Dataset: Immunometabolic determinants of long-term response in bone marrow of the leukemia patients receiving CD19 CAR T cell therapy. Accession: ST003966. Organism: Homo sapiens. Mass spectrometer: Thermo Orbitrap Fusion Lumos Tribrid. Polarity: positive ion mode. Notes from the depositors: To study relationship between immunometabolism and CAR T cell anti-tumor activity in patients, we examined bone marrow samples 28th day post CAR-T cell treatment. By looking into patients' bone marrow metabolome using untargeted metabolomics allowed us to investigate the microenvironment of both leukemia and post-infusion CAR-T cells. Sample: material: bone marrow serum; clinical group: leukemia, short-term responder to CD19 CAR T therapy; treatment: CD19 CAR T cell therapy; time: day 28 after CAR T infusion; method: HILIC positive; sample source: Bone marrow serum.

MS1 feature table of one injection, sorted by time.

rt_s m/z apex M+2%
62 428.3217 7.7e6 -
62 297.2426 7.6e6 -
62 690.4986 7.3e6 -
62 178.2877 6.4e6 -
62 391.3573 4.8e6 -
62 467.3729 4.7e6 -
62 435.3467 4.1e6 -
62 251.2006 3.8e6 -
62 95.0855 3.5e6 -
62 207.1744 2.9e6 -
62 465.3572 2.6e6 -
62 81.0699 2.6e6 -
62 433.3680 2.4e6 -
62 426.3072 2.4e6 -
62 519.4042 2.3e6 -
62 223.1694 2.3e6 -
63 529.3822 4.0e7 -
63 478.3482 2.9e7 -
63 500.3613 2.6e7 -
63 449.3274 1.2e7 -
63 471.3402 1.1e7 -
63 472.3473 6.3e6 -
63 521.4202 6.0e6 -
63 178.2908 5.8e6 -
63 370.2800 3.5e6 -
63 516.3741 3.4e6 -
64 458.3325 4.4e6 -
64 414.3066 3.1e6 -
64 758.5692 1.0e8 -
64 760.5826 4.0e7 -
64 732.5538 8.8e6 19
64 756.5535 7.4e6 -
64 794.6055 3.1e6 -
64 84.2853 2.5e6 -
64 730.5380 2.4e6 -
65 235.1808 7.7e8 1
65 86.0963 1.1e7 -
65 236.1780 5.7e6 -
65 202.2165 2.5e6 -
66 703.5745 1.1e7 9
66 701.5591 5.2e6 -
66 125.1072 2.7e6 -
68 426.3580 5.7e6 -
68 299.1392 3.8e6 -
68 75.0440 7.6e6 -
70 100.0756 4.0e6 -
71 424.3424 2.4e6 -
72 524.3708 3.8e7 5
72 263.1503 4.8e6 -
72 400.3422 3.4e6 -
72 386.2749 2.3e6 -
72 480.3447 2.2e6 -
72 522.3552 3.1e7 -
72 544.3397 8.1e6 -
72 546.3550 5.6e6 16
72 83.0603 2.7e6 -
73 496.3398 6.1e7 4
73 520.3397 2.0e7 -
73 75.0440 4.5e6 -
73 122.0964 4.1e6 -
73 267.1802 2.4e6 -
73 74.0964 2.2e6 -
73 328.2330 2.2e6 -
73 74.0600 7.1e6 -
74 83.0603 3.2e6 -
75 316.2119 2.3e6 -
75 124.0869 2.1e6 -
75 100.0756 1.5e7 -
75 278.1387 2.6e6 -
77 137.0709 6.0e6 -
78 122.0964 7.6e6 -
78 299.1392 7.2e7 2
78 585.2705 3.5e7 7
79 283.1078 1.2e7 -
79 584.2630 6.4e6 -
79 137.0709 5.6e6 -
79 581.2394 5.0e6 14
79 295.1080 2.3e6 -
80 281.2476 1.3e7 -
80 299.2583 1.1e7 3
80 263.2371 5.9e6 -
80 253.2527 3.4e6 -
80 317.2688 2.7e6 -
80 575.4671 2.6e6 -
80 245.2265 2.2e6 -
81 595.4933 4.0e6 -
81 435.3471 2.5e6 -
81 612.5197 2.3e6 -
81 614.5349 2.1e6 -
81 469.3887 8.5e6 -
81 467.3730 2.7e6 -
81 559.4725 2.5e6 -
81 579.4974 2.4e6 -
81 433.3678 2.2e6 -
81 391.3572 2.1e6 -
82 279.2320 1.5e7 -
82 297.2427 4.2e6 -
82 251.2007 3.8e6 -
82 277.2163 3.0e6 -
82 207.1743 2.4e6 -
